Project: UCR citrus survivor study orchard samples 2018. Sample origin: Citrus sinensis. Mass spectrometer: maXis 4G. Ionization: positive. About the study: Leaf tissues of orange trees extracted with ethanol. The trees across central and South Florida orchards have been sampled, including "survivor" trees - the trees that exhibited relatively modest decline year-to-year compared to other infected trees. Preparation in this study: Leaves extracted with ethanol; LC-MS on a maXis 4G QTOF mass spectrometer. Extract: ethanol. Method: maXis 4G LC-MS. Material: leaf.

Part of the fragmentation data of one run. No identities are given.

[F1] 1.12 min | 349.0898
83.026 / 3
83.077 / 4
85.029 / 6
95.049 / 3
105.031 / 5
117.035 / 3
123.056 / 3
123.083 / 5
127.037 / 3
148.091 / 3
175.087 / 3
175.118 / 3
180.104 / 3
214.056 / 3
220.082 / 4
243.101 / 3
244.032 / 3
259.097 / 4
323.037 / 5
333.058 / 3
347.130 / 14
349.090 / 100

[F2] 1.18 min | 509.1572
105.035 / 7
147.042 / 13
176.045 / 5
177.056 / 18
205.089 / 4
229.086 / 7
251.068 / 47
252.069 / 12
261.108 / 4
265.086 / 9
265.156 / 13
266.162 / 5
267.097 / 5
269.078 / 9
281.080 / 100
282.081 / 31
287.067 / 5
289.084 / 5
299.086 / 18
337.053 / 4
345.118 / 6
507.234 / 5

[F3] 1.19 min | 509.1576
105.032 / 3
145.029 / 6
147.041 / 8
163.038 / 9
177.055 / 13
231.086 / 4
249.104 / 4
251.070 / 39
252.077 / 4
259.099 / 5
265.083 / 4
265.157 / 12
266.084 / 4
267.101 / 3
269.075 / 9
270.082 / 3
281.079 / 100
282.081 / 19
287.076 / 4
289.091 / 11
299.090 / 9
300.094 / 5

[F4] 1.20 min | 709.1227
105.034 / 4
135.048 / 5
145.029 / 3
147.043 / 8
163.039 / 25
164.042 / 7
177.058 / 4
185.020 / 5
233.028 / 40
234.035 / 3
251.069 / 13
283.072 / 3
319.041 / 3
337.053 / 30
338.057 / 4
339.054 / 3
349.091 / 4
351.072 / 3
395.059 / 100
396.062 / 11
397.072 / 4
480.158 / 3

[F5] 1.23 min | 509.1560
105.034 / 7
119.049 / 6
145.029 / 12
147.043 / 12
177.056 / 47
181.132 / 5
188.070 / 11
243.049 / 9
251.068 / 51
252.070 / 5
259.093 / 6
265.084 / 5
265.157 / 24
269.075 / 11
270.087 / 8
281.079 / 100
282.081 / 10
287.076 / 21
289.093 / 13
299.091 / 11
351.165 / 6
352.073 / 5

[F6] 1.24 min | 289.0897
105.036 / 3
153.018 / 2
159.047 / 2
175.037 / 2
186.115 / 2
193.002 / 2
214.067 / 3
215.050 / 3
224.990 / 2
227.054 / 2
227.071 / 2
229.087 / 42
230.092 / 8
243.048 / 17
244.051 / 4
251.070 / 12
269.079 / 2
271.088 / 3
275.073 / 5
285.013 / 4
287.076 / 14
289.091 / 100

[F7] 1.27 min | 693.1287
134.062 / 4
145.029 / 6
146.061 / 7
147.043 / 23
163.037 / 7
169.025 / 7
177.054 / 8
188.072 / 19
205.096 / 8
215.018 / 6
233.028 / 44
289.054 / 11
291.085 / 4
337.052 / 47
338.056 / 7
375.090 / 8
376.095 / 7
377.097 / 6
379.064 / 100
380.069 / 26
381.076 / 9
433.096 / 7

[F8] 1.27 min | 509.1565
105.033 / 13
145.028 / 8
147.043 / 10
177.055 / 42
178.058 / 8
188.070 / 15
205.098 / 16
229.083 / 15
243.048 / 6
247.088 / 7
249.074 / 6
251.068 / 48
252.070 / 7
265.087 / 12
265.156 / 32
269.082 / 6
281.079 / 100
282.083 / 31
287.072 / 28
288.076 / 7
289.087 / 22
299.089 / 19

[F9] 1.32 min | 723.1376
145.028 / 9
147.042 / 3
163.039 / 3
177.055 / 34
178.058 / 5
179.060 / 1
191.034 / 1
199.036 / 24
215.017 / 3
233.027 / 29
235.034 / 1
315.074 / 2
327.157 / 2
337.053 / 20
338.058 / 6
347.131 / 1
349.089 / 3
395.058 / 2
406.139 / 2
409.075 / 100
410.077 / 17
411.085 / 4

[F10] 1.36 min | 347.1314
81.031 / 16
91.054 / 25
105.033 / 22
125.060 / 23
127.038 / 16
137.063 / 14
147.041 / 14
165.057 / 11
175.119 / 19
177.053 / 18
180.084 / 15
181.089 / 17
185.113 / 11
189.072 / 14
199.179 / 14
225.114 / 19
229.086 / 12
243.181 / 21
301.120 / 13
304.169 / 11
345.238 / 14
347.134 / 100

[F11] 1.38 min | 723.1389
145.029 / 8
147.044 / 7
150.091 / 2
162.052 / 2
177.055 / 37
178.058 / 4
190.087 / 2
199.037 / 22
215.014 / 2
225.154 / 2
233.027 / 29
234.031 / 2
297.059 / 3
337.054 / 25
338.061 / 6
364.101 / 5
379.061 / 2
379.110 / 2
406.129 / 2
409.075 / 100
410.079 / 26
411.085 / 6

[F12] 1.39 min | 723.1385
117.031 / 2
145.027 / 9
147.048 / 3
177.055 / 41
178.059 / 5
199.036 / 13
200.046 / 2
215.018 / 2
233.027 / 18
265.085 / 2
337.055 / 34
338.055 / 5
339.061 / 2
341.127 / 2
365.086 / 3
391.061 / 4
408.990 / 2
409.074 / 100
410.080 / 17
411.083 / 5
412.143 / 2
423.157 / 2

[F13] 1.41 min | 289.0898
143.004 / 2
153.013 / 2
159.047 / 2
186.119 / 2
187.061 / 2
199.059 / 4
202.090 / 4
214.065 / 2
229.087 / 25
230.092 / 7
230.123 / 2
236.091 / 6
243.044 / 3
244.055 / 2
248.989 / 2
251.069 / 10
269.082 / 2
271.080 / 2
272.129 / 4
273.116 / 2
285.014 / 6
289.090 / 100

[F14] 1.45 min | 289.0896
144.084 / 4
158.996 / 2
172.078 / 3
173.082 / 3
177.010 / 2
177.102 / 2
186.111 / 5
187.069 / 3
188.971 / 3
201.060 / 5
214.085 / 3
229.086 / 49
230.090 / 7
236.093 / 10
243.040 / 2
248.995 / 2
251.068 / 17
267.002 / 4
271.083 / 5
273.125 / 3
285.010 / 9
289.090 / 100

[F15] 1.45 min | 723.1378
127.040 / 1
145.028 / 7
147.044 / 2
149.058 / 3
175.118 / 1
177.055 / 50
178.057 / 7
199.036 / 13
200.040 / 5
217.045 / 2
229.090 / 2
233.027 / 28
234.029 / 2
239.128 / 2
268.079 / 2
337.053 / 40
338.054 / 7
391.066 / 3
409.076 / 100
410.080 / 23
411.084 / 7
425.089 / 1

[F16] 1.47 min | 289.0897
86.099 / 5
120.080 / 10
129.102 / 5
132.979 / 6
151.028 / 5
158.995 / 5
175.041 / 5
177.105 / 5
186.114 / 10
216.104 / 5
227.069 / 5
229.087 / 100
230.088 / 14
230.113 / 10
231.122 / 9
245.029 / 7
248.992 / 9
251.070 / 19
267.005 / 11
271.141 / 5
285.014 / 13
289.088 / 43

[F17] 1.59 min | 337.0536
81.072 / 2
120.080 / 2
136.066 / 2
145.029 / 4
147.045 / 12
148.051 / 2
161.130 / 3
176.072 / 8
177.054 / 11
178.091 / 2
186.995 / 2
199.059 / 2
200.093 / 2
215.071 / 2
245.031 / 2
257.038 / 3
261.157 / 2
279.146 / 2
304.072 / 2
317.038 / 2
335.106 / 3
337.054 / 100

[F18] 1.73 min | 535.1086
117.032 / 5
145.027 / 10
147.041 / 4
150.086 / 3
161.061 / 3
163.013 / 3
163.039 / 100
164.042 / 14
177.056 / 26
178.059 / 4
205.064 / 5
207.067 / 7
217.051 / 5
229.084 / 4
259.095 / 8
277.052 / 7
281.078 / 6
287.073 / 7
291.037 / 6
295.061 / 19
313.071 / 9
355.114 / 4

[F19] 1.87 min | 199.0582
105.032 / 3
111.011 / 7
128.105 / 5
140.995 / 5
143.013 / 5
145.063 / 9
157.065 / 12
157.098 / 5
170.037 / 6
174.141 / 7
180.100 / 4
180.137 / 8
181.044 / 7
181.124 / 14
182.072 / 5
185.044 / 6
192.158 / 7
197.068 / 5
199.057 / 100

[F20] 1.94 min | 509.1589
137.059 / 6
145.029 / 9
161.058 / 6
167.068 / 10
177.054 / 38
178.064 / 6
181.083 / 7
205.087 / 6
209.082 / 34
251.068 / 56
252.074 / 16
253.077 / 6
259.098 / 25
260.106 / 7
265.087 / 14
269.085 / 8
281.079 / 100
282.086 / 18
299.089 / 24
326.141 / 15
327.137 / 7
488.194 / 7

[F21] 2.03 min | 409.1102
85.029 / 3
86.097 / 4
99.043 / 4
133.099 / 3
145.056 / 3
147.041 / 4
149.135 / 3
163.037 / 5
177.053 / 3
188.092 / 10
191.082 / 4
203.054 / 5
218.102 / 3
233.085 / 3
237.008 / 3
255.060 / 3
324.058 / 2
357.110 / 3
366.120 / 3
369.153 / 3
407.170 / 27
409.111 / 100

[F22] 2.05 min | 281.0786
84.961 / 14
86.096 / 81
107.052 / 11
109.016 / 10
119.010 / 13
120.081 / 35
129.108 / 14
142.010 / 15
146.022 / 11
146.095 / 13
158.042 / 15
163.036 / 16
165.129 / 15
171.116 / 11
181.042 / 15
202.118 / 15
220.063 / 12
238.168 / 17
243.097 / 14
269.055 / 22
279.165 / 26
281.077 / 100

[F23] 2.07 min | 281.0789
86.096 / 84
87.099 / 35
98.978 / 15
121.103 / 10
123.125 / 11
145.034 / 10
145.047 / 14
151.036 / 13
156.202 / 10
167.107 / 13
168.066 / 9
177.055 / 30
195.024 / 10
198.025 / 11
206.997 / 10
247.071 / 11
252.082 / 10
260.050 / 16
267.079 / 12
269.050 / 31
279.170 / 14
281.079 / 100

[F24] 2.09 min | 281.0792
86.097 / 26
87.101 / 22
98.977 / 17
121.030 / 16
146.061 / 12
149.059 / 12
166.077 / 11
171.063 / 11
177.051 / 18
177.076 / 16
195.030 / 14
196.028 / 12
215.144 / 13
217.025 / 19
229.045 / 11
247.088 / 11
253.046 / 11
260.046 / 12
269.049 / 27
272.070 / 12
279.062 / 11
281.081 / 100

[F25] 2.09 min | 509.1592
136.074 / 17
145.029 / 14
163.039 / 6
177.054 / 70
178.057 / 8
188.071 / 32
205.086 / 7
209.082 / 19
210.090 / 14
235.145 / 8
242.118 / 100
243.124 / 13
251.070 / 45
252.075 / 7
260.129 / 61
261.128 / 7
265.083 / 9
281.079 / 83
282.081 / 15
299.092 / 13
346.092 / 18
488.194 / 12

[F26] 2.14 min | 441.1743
151.043 / 4
153.055 / 3
161.059 / 2
163.113 / 3
165.024 / 3
190.089 / 3
193.160 / 3
227.052 / 4
229.083 / 4
245.077 / 3
289.053 / 24
290.056 / 3
327.067 / 3
353.084 / 6
355.171 / 4
397.183 / 9
423.166 / 12
439.093 / 3
439.145 / 4
439.195 / 4
439.228 / 4
441.175 / 100

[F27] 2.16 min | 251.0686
81.070 / 4
84.080 / 4
98.976 / 5
113.055 / 4
154.082 / 6
159.079 / 5
160.035 / 4
161.119 / 7
172.061 / 5
172.090 / 5
176.110 / 4
188.041 / 4
194.050 / 4
210.181 / 4
215.070 / 5
221.075 / 4
229.077 / 5
230.090 / 4
233.123 / 7
235.134 / 5
249.127 / 5
251.071 / 100

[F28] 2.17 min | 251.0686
86.036 / 4
109.098 / 5
113.059 / 4
120.079 / 4
140.986 / 4
164.031 / 7
165.095 / 4
170.996 / 4
172.055 / 4
173.138 / 5
176.073 / 4
177.021 / 4
195.077 / 4
199.076 / 4
200.948 / 4
209.026 / 4
221.084 / 4
226.073 / 4
230.031 / 4
235.059 / 4
248.149 / 4
251.072 / 100

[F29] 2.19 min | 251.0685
86.014 / 3
91.057 / 2
93.072 / 3
107.086 / 4
109.066 / 2
120.048 / 3
122.102 / 3
128.044 / 2
130.056 / 3
137.091 / 3
145.052 / 4
155.068 / 4
158.998 / 3
173.133 / 4
195.059 / 3
203.069 / 3
206.078 / 4
219.035 / 3
229.075 / 3
231.051 / 3
242.062 / 3
251.069 / 100

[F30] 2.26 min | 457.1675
127.038 / 3
133.104 / 3
137.059 / 2
151.112 / 3
155.086 / 2
159.039 / 3
163.040 / 15
175.040 / 6
175.149 / 2
187.040 / 5
189.127 / 4
207.136 / 3
208.146 / 4
213.055 / 3
214.062 / 3
229.085 / 100
230.090 / 13
281.135 / 9
439.164 / 4
455.110 / 3
455.150 / 9
457.169 / 68

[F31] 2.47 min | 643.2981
163.040 / 6
164.043 / 3
177.060 / 4
229.083 / 6
235.066 / 4
266.128 / 4
317.064 / 5
317.132 / 6
332.053 / 3
413.119 / 7
463.119 / 4
475.126 / 4
496.264 / 3
555.312 / 3
556.323 / 4
569.288 / 3
599.312 / 12
601.319 / 6
628.272 / 3
641.254 / 3
641.312 / 3
643.298 / 100

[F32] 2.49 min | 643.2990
83.050 / 3
121.064 / 3
153.017 / 3
163.042 / 5
177.056 / 7
201.133 / 3
207.064 / 4
229.090 / 6
251.137 / 3
259.056 / 3
319.126 / 3
355.115 / 3
457.100 / 3
463.129 / 4
475.120 / 5
555.321 / 4
599.312 / 14
600.320 / 4
601.317 / 3
640.276 / 3
641.328 / 3
643.299 / 100

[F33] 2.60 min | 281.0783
109.027 / 8
113.062 / 8
114.091 / 8
123.112 / 8
127.114 / 9
135.113 / 9
145.064 / 8
152.110 / 11
167.153 / 11
169.061 / 8
174.045 / 8
175.143 / 9
184.005 / 11
200.992 / 8
209.084 / 8
229.088 / 11
235.100 / 8
241.072 / 8
253.161 / 9
257.104 / 11
263.200 / 8
281.081 / 100

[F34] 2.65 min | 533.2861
117.035 / 4
119.047 / 3
121.099 / 4
145.027 / 7
147.044 / 20
148.053 / 2
160.076 / 7
161.080 / 3
163.037 / 7
177.055 / 44
178.056 / 9
178.088 / 2
187.111 / 2
201.058 / 3
205.132 / 2
207.064 / 6
259.096 / 10
303.231 / 2
321.251 / 3
531.108 / 10
531.232 / 3
533.286 / 100

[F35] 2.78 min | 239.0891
81.070 / 4
87.046 / 2
98.976 / 2
104.072 / 3
107.083 / 2
110.098 / 3
119.085 / 1
136.117 / 2
139.101 / 2
140.076 / 3
150.095 / 2
156.140 / 3
160.115 / 3
163.146 / 2
169.064 / 2
169.106 / 5
220.100 / 2
237.082 / 2
239.088 / 100

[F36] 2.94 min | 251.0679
95.887 / 7
105.033 / 9
113.060 / 7
119.085 / 7
121.045 / 6
123.080 / 12
130.992 / 7
133.097 / 6
134.059 / 6
135.010 / 9
159.042 / 6
166.086 / 6
171.026 / 6
177.015 / 6
184.979 / 6
195.065 / 5
215.080 / 9
215.110 / 7
229.071 / 6
233.153 / 5
244.994 / 8
251.068 / 100

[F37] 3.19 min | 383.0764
77.037 / 6
104.905 / 4
105.033 / 100
106.037 / 8
151.108 / 3
177.052 / 6
199.111 / 5
203.069 / 4
209.107 / 3
229.088 / 3
242.042 / 3
245.089 / 3
251.103 / 3
260.110 / 4
261.041 / 4
271.100 / 6
309.079 / 3
313.141 / 31
314.150 / 7
371.103 / 4
381.202 / 7
383.079 / 17

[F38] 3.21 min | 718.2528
137.059 / 24
145.028 / 12
147.043 / 6
149.059 / 8
151.039 / 36
163.074 / 12
167.068 / 7
175.039 / 7
177.054 / 100
178.059 / 14
181.049 / 9
191.071 / 53
192.077 / 7
209.083 / 60
210.087 / 10
223.045 / 8
229.087 / 49
230.085 / 5
259.092 / 5
263.094 / 12
387.144 / 60
388.146 / 12

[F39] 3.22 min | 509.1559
105.032 / 2
117.034 / 5
145.029 / 27
146.031 / 4
149.060 / 5
177.055 / 100
178.059 / 12
199.039 / 8
221.084 / 2
251.065 / 9
252.071 / 1
265.085 / 1
281.081 / 12
282.082 / 2
299.089 / 4
319.049 / 2
337.054 / 20
338.059 / 2
347.076 / 3
348.104 / 1
361.092 / 3
507.216 / 1

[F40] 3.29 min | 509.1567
105.035 / 1
117.033 / 5
145.028 / 27
146.031 / 4
149.059 / 4
151.038 / 2
177.055 / 100
178.057 / 13
199.036 / 12
215.020 / 1
251.068 / 8
252.072 / 2
265.088 / 2
269.078 / 2
281.077 / 22
282.083 / 4
299.089 / 4
319.043 / 4
337.053 / 26
346.066 / 1
375.105 / 4
507.216 / 5

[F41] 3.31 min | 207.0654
91.054 / 26
105.032 / 4
119.049 / 91
123.113 / 9
129.044 / 8
133.068 / 5
147.043 / 42
148.046 / 18
149.023 / 5
149.060 / 8
150.026 / 8
151.074 / 6
160.056 / 6
164.047 / 4
174.981 / 4
175.042 / 57
179.064 / 20
189.055 / 9
189.130 / 9
191.061 / 8
191.143 / 7
207.063 / 100

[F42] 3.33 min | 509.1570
105.034 / 3
117.033 / 5
145.029 / 28
146.035 / 2
149.059 / 4
151.037 / 2
177.055 / 100
178.057 / 7
199.037 / 12
215.017 / 3
251.067 / 10
252.070 / 2
265.084 / 2
269.085 / 2
281.078 / 18
282.083 / 3
283.087 / 2
299.088 / 4
337.054 / 29
347.073 / 2
495.098 / 2
507.226 / 6

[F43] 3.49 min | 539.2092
137.093 / 4
145.025 / 5
161.028 / 3
167.069 / 5
173.061 / 6
175.039 / 4
179.072 / 5
229.088 / 4
245.071 / 5
281.079 / 41
282.091 / 5
288.096 / 5
289.055 / 8
291.153 / 4
299.092 / 16
369.144 / 5
393.143 / 4
453.175 / 63
454.179 / 11
536.211 / 4
537.261 / 7
539.208 / 100

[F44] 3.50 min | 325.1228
165.072 / 2
194.071 / 3
203.031 / 3
205.062 / 3
211.075 / 4
213.055 / 3
221.058 / 4
227.071 / 2
239.069 / 12
241.049 / 5
253.088 / 4
254.090 / 3
255.062 / 5
271.097 / 10
285.109 / 6
286.116 / 4
293.080 / 7
297.111 / 6
298.113 / 3
307.096 / 8
312.293 / 3
325.125 / 100

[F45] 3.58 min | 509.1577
117.034 / 5
145.029 / 16
177.056 / 78
178.060 / 9
199.038 / 5
229.083 / 5
251.067 / 47
265.089 / 9
266.128 / 4
269.079 / 6
281.079 / 100
282.082 / 18
284.065 / 5
289.058 / 7
299.088 / 15
300.087 / 5
337.050 / 13
345.098 / 14
348.117 / 7
375.107 / 6
507.152 / 5
507.223 / 24

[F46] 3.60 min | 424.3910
95.045 / 11
105.037 / 21
135.122 / 10
174.063 / 11
177.058 / 12
178.060 / 15
263.108 / 11
285.070 / 14
316.271 / 27
317.274 / 10
318.279 / 38
323.134 / 17
336.290 / 54
383.108 / 10
387.329 / 12
404.128 / 16
404.365 / 64
407.370 / 19
409.370 / 10
421.124 / 10
422.372 / 30
424.393 / 100

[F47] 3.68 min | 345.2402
81.031 / 91
98.974 / 11
99.043 / 20
105.032 / 14
105.068 / 13
107.083 / 12
125.058 / 30
163.149 / 13
177.011 / 14
215.083 / 12
222.075 / 11
227.159 / 12
243.172 / 100
259.096 / 18
301.127 / 17
302.103 / 13
307.094 / 14
311.106 / 17
327.156 / 13
332.055 / 12
332.847 / 12
345.237 / 54

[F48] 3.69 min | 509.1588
95.085 / 3
165.093 / 3
167.071 / 7
177.053 / 4
186.109 / 2
229.084 / 2
251.069 / 55
252.068 / 7
253.083 / 3
265.084 / 23
269.076 / 11
270.079 / 2
271.050 / 3
281.079 / 100
282.084 / 16
283.085 / 4
289.051 / 2
299.092 / 17
300.089 / 4
346.100 / 2
489.161 / 2
507.216 / 8

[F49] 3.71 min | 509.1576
81.069 / 5
93.070 / 4
95.086 / 5
121.102 / 15
137.059 / 6
163.038 / 5
167.108 / 10
177.054 / 12
207.067 / 5
251.069 / 67
252.067 / 8
261.104 / 5
265.084 / 20
269.076 / 9
281.045 / 7
281.080 / 100
282.086 / 21
299.089 / 13
311.151 / 13
482.148 / 5
506.163 / 5
507.218 / 20

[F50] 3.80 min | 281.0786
93.069 / 47
121.097 / 60
127.041 / 86
161.135 / 43
179.105 / 53
207.032 / 29
208.065 / 66
220.133 / 64
221.084 / 45
247.081 / 90
258.077 / 84
262.018 / 59
265.267 / 100
266.062 / 36

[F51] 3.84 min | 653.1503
117.034 / 6
135.043 / 2
145.028 / 26
149.059 / 3
163.039 / 32
164.042 / 4
177.055 / 100
178.058 / 12
345.099 / 1
651.393 / 3

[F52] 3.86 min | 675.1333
145.031 / 10
145.050 / 5
163.038 / 23
164.041 / 4
167.067 / 4
177.055 / 28
178.059 / 7
199.038 / 15
217.048 / 5
229.087 / 9
289.054 / 5
337.054 / 47
338.060 / 8
345.240 / 4
349.142 / 10
425.189 / 6
499.090 / 14
513.101 / 14
513.138 / 6
547.154 / 4
673.292 / 11
675.130 / 100

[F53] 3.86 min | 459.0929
105.030 / 2
145.027 / 1
159.044 / 4
163.039 / 13
169.081 / 2
175.038 / 5
176.043 / 2
177.055 / 3
187.070 / 1
201.053 / 2
213.053 / 2
213.092 / 2
214.062 / 2
215.062 / 1
229.017 / 1
229.086 / 100
230.089 / 15
231.091 / 3
275.086 / 2
297.053 / 2
308.078 / 1
426.092 / 1

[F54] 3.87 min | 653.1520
105.034 / 2
117.034 / 5
134.039 / 2
135.043 / 1
145.029 / 25
146.032 / 2
149.059 / 5
163.039 / 30
164.041 / 4
177.055 / 100
178.059 / 12
231.051 / 1
269.048 / 1
284.069 / 7
312.065 / 3
330.072 / 4
331.079 / 2
345.098 / 31
346.105 / 4
347.098 / 2
651.189 / 12
651.389 / 2

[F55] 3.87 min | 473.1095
95.085 / 4
145.028 / 8
146.031 / 5
161.058 / 5
163.038 / 4
167.084 / 4
175.039 / 7
177.056 / 16
178.060 / 5
189.052 / 6
201.055 / 4
211.076 / 4
214.061 / 7
229.087 / 100
230.088 / 23
243.102 / 24
245.118 / 28
289.055 / 6
312.064 / 5
315.101 / 4
345.097 / 15
471.179 / 6

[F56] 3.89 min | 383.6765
107.047 / 3
136.077 / 2
245.081 / 1
255.094 / 1
257.080 / 3
271.102 / 2
289.126 / 2
304.129 / 2
313.139 / 6
314.143 / 2
322.110 / 1
326.157 / 1
354.678 / 3
365.663 / 2
368.672 / 5
369.170 / 4
369.677 / 4
370.181 / 1
374.671 / 20
375.175 / 5
375.676 / 2
383.676 / 100

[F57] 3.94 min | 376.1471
130.064 / 31
131.069 / 3
138.023 / 1
170.061 / 7
171.064 / 2
173.035 / 1
183.034 / 1
201.063 / 1
213.030 / 1
213.051 / 1
266.081 / 1
267.072 / 1
288.102 / 1
300.071 / 1
305.132 / 1
312.119 / 1
343.106 / 1
345.062 / 5
346.057 / 1
360.082 / 1
362.147 / 2
376.147 / 100

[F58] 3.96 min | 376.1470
120.080 / 2
130.064 / 38
131.070 / 5
170.059 / 9
223.072 / 1
248.069 / 1
261.110 / 2
265.098 / 2
268.103 / 1
278.089 / 2
278.111 / 1
292.103 / 2
303.119 / 1
312.111 / 2
317.074 / 3
319.123 / 1
321.124 / 2
345.060 / 4
360.090 / 2
361.084 / 2
362.149 / 3
376.148 / 100

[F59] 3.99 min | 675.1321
143.071 / 19
143.084 / 17
147.047 / 17
161.138 / 16
177.056 / 74
187.145 / 19
199.035 / 40
243.167 / 18
269.121 / 18
287.103 / 22
301.120 / 16
309.119 / 22
337.053 / 60
338.062 / 22
345.240 / 16
349.137 / 66
350.144 / 38
376.665 / 18
409.295 / 18
499.086 / 60
673.291 / 17
675.130 / 100

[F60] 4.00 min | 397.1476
107.085 / 2
123.116 / 4
143.028 / 2
153.017 / 2
161.138 / 2
163.070 / 2
180.135 / 2
182.120 / 2
183.108 / 2
263.064 / 3
265.175 / 2
273.068 / 2
298.064 / 2
303.200 / 2
312.120 / 2
325.129 / 26
326.127 / 2
327.127 / 2
331.047 / 3
386.105 / 4
395.197 / 3
397.150 / 100

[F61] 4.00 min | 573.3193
81.031 / 14
99.042 / 6
125.057 / 25
183.101 / 8
195.103 / 7
229.088 / 10
243.170 / 51
244.182 / 9
284.071 / 10
327.150 / 6
332.052 / 10
345.097 / 30
345.242 / 100
346.099 / 10
346.242 / 26
347.083 / 26
347.254 / 6
348.078 / 8
349.141 / 53
350.165 / 6
570.209 / 7
571.179 / 7

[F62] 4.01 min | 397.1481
84.960 / 1
135.076 / 1
147.043 / 1
160.085 / 1
174.075 / 1
187.110 / 2
206.152 / 2
207.068 / 2
215.109 / 1
219.174 / 1
229.086 / 3
245.015 / 1
305.173 / 1
325.124 / 28
326.129 / 3
336.267 / 1
349.048 / 2
371.119 / 1
386.103 / 1
395.178 / 2
395.239 / 1
397.148 / 100

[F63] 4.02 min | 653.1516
105.033 / 2
117.033 / 8
121.064 / 2
123.117 / 2
135.044 / 3
145.028 / 21
146.030 / 5
149.057 / 4
162.030 / 2
163.040 / 36
164.043 / 3
165.043 / 3
177.055 / 100
178.058 / 10
181.096 / 2
189.055 / 2
232.100 / 2
303.085 / 2
329.064 / 2
345.096 / 12
381.092 / 4
651.185 / 2
